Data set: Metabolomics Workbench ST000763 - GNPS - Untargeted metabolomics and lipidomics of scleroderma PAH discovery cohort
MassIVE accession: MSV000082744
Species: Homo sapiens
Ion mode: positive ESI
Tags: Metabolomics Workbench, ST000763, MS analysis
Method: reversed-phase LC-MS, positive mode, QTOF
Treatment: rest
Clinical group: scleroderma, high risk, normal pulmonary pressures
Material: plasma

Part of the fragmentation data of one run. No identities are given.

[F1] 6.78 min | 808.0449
mass/charge	abundance [%]
146.984	2.1
184.073	36.1
185.075	4.4
603.517	2.9
603.534	2.6
625.516	19.1
749.506	21.8
786.601	57.6
787.601	100.0
788.606	43.2

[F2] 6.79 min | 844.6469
mass/charge	abundance [%]
184.073	12.5
786.600	100.0
844.642	30.1

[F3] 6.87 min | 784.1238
mass/charge	abundance [%]
125.003	3.3
184.074	100.0
185.077	5.3
749.505	3.7
758.560	3.8
759.548	4.6
760.576	3.3
781.565	2.6
782.093	3.3
782.556	4.5

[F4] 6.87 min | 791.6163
mass/charge	abundance [%]
164.009	1.9
184.074	11.2
185.078	3.7
186.079	4.4
187.082	1.3
605.549	5.6
606.557	54.9
613.510	1.4
628.543	2.8
650.520	17.5
735.571	1.4
737.505	2.1
748.497	6.1
774.602	8.0
786.603	11.7
791.609	100.0

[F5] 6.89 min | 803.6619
mass/charge	abundance [%]
184.073	25.3
185.076	1.1
387.290	0.8
388.293	0.9
413.268	2.1
662.559	0.8
720.592	1.5
743.572	1.6
744.583	3.3
745.593	34.2
774.602	1.0
785.645	1.6
796.577	1.1
797.588	0.7
803.658	100.0

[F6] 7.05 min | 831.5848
mass/charge	abundance [%]
184.073	19.3
185.079	3.2
279.096	2.4
528.335	2.7
603.529	2.1
648.566	5.7
669.661	2.2
744.602	5.9
772.560	5.8
772.623	6.7
773.624	100.0

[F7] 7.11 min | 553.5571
mass/charge	abundance [%]
252.268	7.0
253.272	7.1
264.268	61.9
265.272	65.5
282.279	9.7
283.282	11.2
505.517	6.3
517.517	21.0
535.527	100.0

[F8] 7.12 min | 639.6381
mass/charge	abundance [%]
88.113	41.2
264.267	7.7
516.498	1.1
534.522	29.4
534.561	1.2
552.529	9.2
566.363	1.4
622.313	2.7
622.386	0.9
639.638	100.0

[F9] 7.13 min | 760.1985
mass/charge	abundance [%]
125.000	2.8
184.073	100.0
185.077	9.3
742.630	3.3

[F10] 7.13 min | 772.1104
mass/charge	abundance [%]
124.999	2.2
184.073	100.0
185.078	5.0
598.550	4.1
630.552	16.8
631.556	13.9
722.550	5.2
725.504	2.0
759.639	11.3
762.596	24.7
763.605	5.9
764.616	2.1
772.107	7.7

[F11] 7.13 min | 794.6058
mass/charge	abundance [%]
184.073	11.9
653.549	31.4
735.532	3.6
794.598	100.0

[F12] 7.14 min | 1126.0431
mass/charge	abundance [%]
574.514	100.0
1126.052	71.4

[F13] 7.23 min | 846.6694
mass/charge	abundance [%]
184.074	15.1
788.615	100.0

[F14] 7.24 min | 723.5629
mass/charge	abundance [%]
580.536	24.7
581.539	19.2
582.542	100.0
723.561	74.0

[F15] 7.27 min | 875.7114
mass/charge	abundance [%]
184.073	10.7
788.615	100.0
817.638	2.0

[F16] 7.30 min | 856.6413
mass/charge	abundance [%]
184.073	12.2
219.175	1.5
220.178	1.1
739.627	0.8
786.536	0.8
798.634	16.0
856.641	100.0

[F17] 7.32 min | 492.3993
mass/charge	abundance [%]
84.089	4.4
100.113	9.7
100.129	3.0
101.111	8.7
102.129	100.0
149.023	2.9
167.034	3.1
251.053	10.5
307.109	17.5
325.219	3.3
363.169	20.2
409.208	2.4
411.106	2.4
419.232	21.9
475.174	10.5
475.293	45.9
475.317	2.6
492.400	84.5

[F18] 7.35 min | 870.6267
mass/charge	abundance [%]
184.073	9.4
685.618	1.0
687.570	3.5
810.533	1.3
811.558	13.4
811.670	2.5
812.617	43.4
812.668	23.7
870.634	100.0

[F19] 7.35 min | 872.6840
mass/charge	abundance [%]
184.073	12.2
814.630	100.0

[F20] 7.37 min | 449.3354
mass/charge	abundance [%]
59.063	68.0
162.947	4.5
184.074	1.7
222.017	2.2
250.250	4.1
350.339	3.4
366.206	1.6
410.306	8.5
419.312	59.9
419.817	2.7
449.339	100.0

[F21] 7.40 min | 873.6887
mass/charge	abundance [%]
184.073	10.1
786.600	5.5
814.629	7.2
815.634	100.0

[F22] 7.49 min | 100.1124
mass/charge	abundance [%]
53.042	5.8
55.058	95.6
58.069	4.2
59.068	2.5
83.087	95.6
100.114	100.0

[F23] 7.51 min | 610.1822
mass/charge	abundance [%]
147.064	1.9
221.084	7.7
267.000	6.5
281.052	7.9
311.258	6.9
313.275	13.4
326.961	1.6
337.274	9.5
339.287	7.2
355.069	42.7
371.098	1.6
400.983	4.4
415.037	3.9
489.055	1.6
575.502	30.6
577.123	2.4
593.517	3.1
610.183	100.0

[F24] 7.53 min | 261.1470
mass/charge	abundance [%]
98.977	99.3
99.981	23.5
140.003	15.2
141.005	25.4
141.038	7.6
143.033	15.3
159.037	78.5
160.006	10.8
160.032	100.0
178.066	11.4
201.053	30.3
201.109	24.2
219.125	12.7

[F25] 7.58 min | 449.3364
mass/charge	abundance [%]
59.063	51.4
350.341	10.5
410.309	4.9
419.300	19.2
419.317	16.9
419.815	4.9
449.333	100.0

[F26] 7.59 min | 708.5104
mass/charge	abundance [%]
383.160	1.9
495.259	12.4
551.315	11.6
551.349	7.0
567.564	5.3
575.510	4.7
593.545	1.2
607.382	15.0
607.407	4.9
663.447	22.4
663.472	13.7
667.232	12.1
708.508	100.0

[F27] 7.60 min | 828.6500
mass/charge	abundance [%]
184.074	6.6
264.267	1.6
282.278	1.7
630.616	3.4
648.630	28.2
666.639	62.4
768.515	1.4
769.556	1.8
810.667	3.7
828.654	100.0

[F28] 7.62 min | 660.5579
mass/charge	abundance [%]
171.118	2.9
185.132	2.7
203.176	4.4
217.161	2.6
245.225	2.8
247.246	4.1
269.230	8.9
287.239	13.0
313.280	3.1
337.273	6.5
339.287	100.0
361.270	11.8
601.537	9.7
625.518	88.9
643.468	4.5
643.529	56.9
643.555	4.5
660.549	91.5

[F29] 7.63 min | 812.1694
mass/charge	abundance [%]
184.073	70.8
185.078	4.5
626.576	12.5
627.586	9.5
628.597	5.2
652.592	9.6
653.614	6.3
750.571	29.5
751.580	19.1
752.587	14.4
753.585	5.2
776.594	21.2
777.590	17.8
787.667	74.1
788.670	63.4
809.648	100.0
810.652	78.7
812.166	63.3

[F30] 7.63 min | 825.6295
mass/charge	abundance [%]
184.073	100.0
185.076	9.5
652.595	9.4
653.583	4.4
653.615	4.3
766.548	35.5
766.576	9.5
776.590	15.2
777.591	11.9
778.607	4.6
813.683	37.7
814.693	62.2
815.682	22.6
823.053	5.2

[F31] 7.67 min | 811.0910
mass/charge	abundance [%]
184.076	11.8
626.571	3.8
626.591	6.4
627.587	69.0
750.564	7.0
750.591	4.3
751.581	100.0
752.581	11.2
787.676	5.9

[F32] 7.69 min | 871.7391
mass/charge	abundance [%]
184.073	15.6
813.684	100.0
871.737	17.7

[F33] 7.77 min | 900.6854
mass/charge	abundance [%]
184.073	12.4
813.680	22.4
841.593	0.7
842.659	4.0
900.678	100.0

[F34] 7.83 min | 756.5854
mass/charge	abundance [%]
184.073	1.9
322.350	1.2
335.326	1.4
337.272	26.9
365.312	0.9
392.292	1.5
420.324	17.5
460.280	1.6
494.348	0.6
615.573	8.9
641.584	1.3
657.619	0.5
697.475	0.8
738.559	1.1
738.598	1.0
754.215	0.7
756.585	100.0

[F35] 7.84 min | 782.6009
mass/charge	abundance [%]
184.073	42.0
307.301	3.8
337.270	16.8
391.319	67.6
392.295	27.5
446.340	12.3
466.328	3.3
514.332	6.7
599.498	6.3
641.585	100.0
723.487	7.1
764.596	4.3

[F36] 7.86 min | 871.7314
mass/charge	abundance [%]
184.072	14.4
766.657	4.3
784.587	2.1
811.663	2.2
813.685	100.0
871.738	47.4

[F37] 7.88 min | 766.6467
mass/charge	abundance [%]
184.073	1.2
236.234	1.3
250.251	0.9
252.267	0.9
264.269	10.1
282.273	0.9
574.590	1.4
579.534	1.2
581.536	1.9
586.591	6.7
588.604	1.6
604.603	2.6
651.539	0.7
766.655	100.0

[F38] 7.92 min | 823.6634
mass/charge	abundance [%]
640.598	11.6
764.589	23.4
821.034	0.7
823.661	100.0

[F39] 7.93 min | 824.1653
mass/charge	abundance [%]
640.596	68.2
641.596	23.7
764.590	100.0
765.592	51.3
821.024	2.3
824.162	15.7

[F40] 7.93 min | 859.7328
mass/charge	abundance [%]
184.073	17.3
801.682	100.0
859.727	26.8

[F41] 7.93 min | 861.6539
mass/charge	abundance [%]
184.072	16.9
185.077	4.8
678.610	14.7
760.591	2.3
764.589	3.7
765.581	5.1
802.106	2.9
802.584	12.9
802.627	10.7
802.670	8.9
802.691	2.3
802.711	4.0
803.688	100.0
823.643	2.6
823.670	23.6
824.675	2.9
831.651	10.8
839.603	5.9

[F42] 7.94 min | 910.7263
mass/charge	abundance [%]
184.073	7.5
482.327	2.9
630.618	2.2
631.619	7.8
793.672	14.9
811.467	5.6
811.667	2.9
811.698	3.1
823.658	2.7
825.672	13.6
850.683	2.7
852.681	100.0

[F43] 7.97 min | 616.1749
mass/charge	abundance [%]
498.147	1.0
557.161	10.4
616.174	100.0

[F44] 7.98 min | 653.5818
mass/charge	abundance [%]
59.063	42.9
88.112	8.0
236.241	1.8
339.279	2.4
355.289	1.9
356.281	2.1
379.280	4.4
380.285	4.6
566.544	2.0
576.507	2.9
576.587	5.9
577.578	2.9
594.563	1.5
595.571	1.8
618.541	2.5
635.609	4.5
636.494	1.7
653.576	100.0

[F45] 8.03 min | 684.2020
mass/charge	abundance [%]
147.066	1.2
207.031	2.3
221.083	4.4
267.000	2.3
281.052	3.1
295.106	1.7
324.978	0.6
341.019	17.2
355.069	10.4
400.987	2.1
429.088	28.0
445.118	0.6
489.058	0.8
616.174	0.7
638.160	1.1
667.175	1.0
684.202	100.0

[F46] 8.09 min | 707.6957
mass/charge	abundance [%]
59.061	0.8
59.065	2.1
88.113	14.0
262.250	2.3
278.285	2.1
280.268	1.2
370.362	2.4
584.575	3.0
590.587	9.0
602.576	11.7
602.607	1.8
608.588	2.4
620.595	13.3
630.545	2.5
630.598	8.1
648.129	2.8
690.566	5.2
707.696	100.0

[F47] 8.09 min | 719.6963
mass/charge	abundance [%]
74.097	2.2
184.072	4.3
236.230	3.8
262.252	18.7
264.273	2.6
280.267	2.7
369.348	4.2
572.580	3.2
584.573	14.4
602.584	100.0
604.539	9.8
620.594	31.9
628.581	3.4
628.612	4.4
646.625	2.8
659.469	9.0
660.152	2.8
719.700	44.3

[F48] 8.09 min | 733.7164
mass/charge	abundance [%]
88.114	27.3
184.077	4.9
185.076	1.7
262.251	2.4
313.284	2.6
314.281	1.9
420.329	2.1
421.316	3.0
548.336	7.6
579.529	3.0
592.577	5.3
616.180	34.1
628.601	32.8
646.593	3.5
646.612	3.7
674.229	6.5
674.253	2.4
733.715	100.0

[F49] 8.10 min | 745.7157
mass/charge	abundance [%]
184.074	3.0
262.252	11.5
264.269	10.2
610.597	6.3
628.603	100.0
646.611	35.9
728.638	2.2
745.718	35.8

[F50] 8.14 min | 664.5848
mass/charge	abundance [%]
252.267	5.9
263.233	2.8
264.267	26.6
337.273	19.6
339.289	14.7
365.306	11.7
367.322	18.6
496.263	7.5
551.317	2.9
608.373	2.3
608.401	4.5
616.605	8.2
628.601	32.2
629.546	100.0
646.608	81.1
647.558	18.3
664.594	93.0

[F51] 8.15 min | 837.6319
mass/charge	abundance [%]
654.614	49.0
778.607	100.0
835.010	2.9

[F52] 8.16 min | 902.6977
mass/charge	abundance [%]
184.073	11.4
815.699	20.6
843.609	1.6
844.682	1.3
902.699	100.0

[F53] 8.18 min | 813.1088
mass/charge	abundance [%]
184.071	100.0
185.079	8.8
628.514	6.9
628.545	10.4
632.600	6.9
632.623	6.9
650.655	22.3
654.622	11.8
749.495	7.5
750.513	5.0
761.135	7.6
787.636	25.8
794.670	7.8
795.698	5.2
808.595	7.8
809.597	10.5
809.665	5.2
810.630	10.5

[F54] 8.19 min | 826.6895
mass/charge	abundance [%]
184.073	29.9
654.613	11.0
778.608	24.5
808.691	3.1
815.698	100.0
816.707	5.1

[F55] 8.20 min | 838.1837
mass/charge	abundance [%]
654.613	65.8
655.616	24.0
778.607	100.0
779.611	59.4
838.182	25.9

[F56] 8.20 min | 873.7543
mass/charge	abundance [%]
184.073	13.7
786.599	3.4
815.699	100.0
873.745	22.1

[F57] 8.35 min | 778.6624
mass/charge	abundance [%]
221.049	6.7
473.332	11.7
479.375	7.1
489.327	1.9
505.384	2.6
577.522	2.4
579.551	2.5
603.534	1.9
637.554	1.9
718.464	1.8
725.608	5.4
731.587	2.3
743.622	42.0
743.662	2.9
760.651	4.1
761.617	4.7
761.647	5.3
778.654	100.0

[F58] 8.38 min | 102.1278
mass/charge	abundance [%]
58.069	11.7
60.048	43.1
60.084	32.3
72.083	2.5
74.099	7.8
102.129	100.0

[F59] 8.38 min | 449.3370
mass/charge	abundance [%]
59.063	68.5
350.344	3.9
366.219	1.4
414.333	1.5
449.336	100.0

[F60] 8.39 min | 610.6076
mass/charge	abundance [%]
225.144	1.4
238.254	3.0
256.264	2.5
270.276	1.5
274.279	1.4
354.375	3.1
369.355	14.3
574.567	1.3
575.498	3.5
575.528	4.9
592.602	59.3
593.489	5.4
593.550	2.3
593.586	2.7
610.611	100.0

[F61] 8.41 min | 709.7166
mass/charge	abundance [%]
88.114	35.1
264.269	6.4
282.281	1.1
586.592	1.7
604.602	29.7
622.613	11.8
632.628	1.1
709.716	100.0

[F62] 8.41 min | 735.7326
mass/charge	abundance [%]
88.114	40.6
264.269	7.5
282.279	1.2
612.604	3.2
630.618	35.8
648.628	14.3
735.732	100.0

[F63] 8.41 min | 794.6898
mass/charge	abundance [%]
173.081	4.4
184.074	11.1
264.270	7.1
354.275	1.6
477.383	1.9
493.376	2.6
494.394	7.2
495.386	5.4
503.406	6.0
577.504	1.5
577.535	4.4
605.554	6.3
643.543	4.9
670.593	5.3
735.542	5.2
759.651	5.3
777.660	1.8
794.679	100.0

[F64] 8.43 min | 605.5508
mass/charge	abundance [%]
236.235	29.7
237.239	16.5
250.252	8.1
251.257	7.7
252.266	10.9
253.273	8.2
254.247	4.0
255.249	3.3
264.267	100.0
265.271	97.7
282.280	12.6
283.281	13.9
575.601	14.9
587.592	51.9

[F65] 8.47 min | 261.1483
mass/charge	abundance [%]
88.109	5.9
98.976	100.0
99.977	21.1
118.944	9.2
140.002	42.7
140.967	7.5
141.007	27.5
141.040	22.5
158.997	31.3
159.029	26.6
160.004	26.6
160.036	28.0
201.064	9.0
220.056	6.2
220.100	12.5

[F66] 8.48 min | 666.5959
mass/charge	abundance [%]
339.290	22.4
341.305	3.2
365.305	2.9
367.321	26.8
369.350	3.9
551.507	2.6
631.565	100.0
648.630	8.0
649.572	7.9

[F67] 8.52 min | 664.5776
mass/charge	abundance [%]
59.064	29.1
264.267	14.4
278.288	16.0
279.286	16.8
280.292	12.3
369.352	21.6
370.356	18.3
377.253	10.1
450.477	10.7
552.334	20.7
563.409	13.2
608.387	18.7
628.629	14.9
629.542	90.8
646.581	10.7
646.646	100.0
647.543	16.8
664.576	95.7

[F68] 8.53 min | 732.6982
mass/charge	abundance [%]
59.063	7.3
101.108	3.3
184.073	8.8
266.286	2.1
285.302	1.7
369.344	2.3
547.331	6.5
612.682	1.7
614.634	2.5
615.604	1.7
615.627	3.7
631.616	16.6
632.636	10.9
633.637	34.5
634.636	2.1
647.634	1.7
656.642	4.3
732.697	100.0

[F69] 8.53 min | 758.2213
mass/charge	abundance [%]
147.065	1.7
184.073	4.3
207.031	1.4
221.084	2.9
267.002	0.7
281.052	16.0
295.101	1.0
326.964	1.2
341.018	7.3
355.069	4.5
369.118	0.7
400.984	0.5
415.037	5.1
429.089	7.7
503.107	10.4
725.149	0.7
741.178	0.6
758.219	100.0

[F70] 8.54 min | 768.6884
mass/charge	abundance [%]
88.113	12.4
184.075	7.5
282.282	7.9
341.299	2.5
361.272	1.3
363.280	1.4
389.298	5.2
579.535	9.4
627.534	11.9
653.534	3.7
653.554	3.7
670.617	2.2
686.608	1.3
686.649	1.3
721.470	1.8
751.525	2.3
751.562	1.4
768.682	100.0

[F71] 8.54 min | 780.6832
mass/charge	abundance [%]
100.113	4.3
132.141	3.5
184.077	4.1
389.308	3.2
475.336	3.6
479.360	4.1
481.384	6.6
507.400	8.9
575.505	3.7
597.484	12.0
720.574	5.7
721.481	25.7
727.575	3.3
727.614	5.0
744.463	6.3
745.599	2.9
745.626	26.1
780.676	100.0

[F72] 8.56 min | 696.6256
mass/charge	abundance [%]
293.212	3.1
311.219	3.1
369.352	27.2
579.531	10.8
580.531	3.7
581.537	100.0
633.618	3.0
651.641	7.9
679.537	3.1
679.570	5.6
696.618	76.2

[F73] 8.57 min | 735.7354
mass/charge	abundance [%]
88.113	21.0
184.072	0.8
250.255	0.7
262.254	3.3
264.266	1.7
278.285	2.3
280.262	0.6
282.281	1.6
296.291	0.8
600.608	3.4
612.609	1.1
618.620	22.4
630.619	17.1
636.625	5.4
644.627	0.6
648.625	7.8
718.542	1.5
735.729	100.0

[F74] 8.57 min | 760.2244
mass/charge	abundance [%]
147.062	2.1
184.071	15.0
221.088	2.9
281.051	10.3
282.056	5.4
283.046	6.6
297.086	2.8
341.018	4.2
355.069	2.3
415.026	2.5
417.036	3.0
429.081	3.0
430.085	3.0
431.093	4.4
504.107	4.7
505.090	5.6
505.109	4.7
760.219	100.0
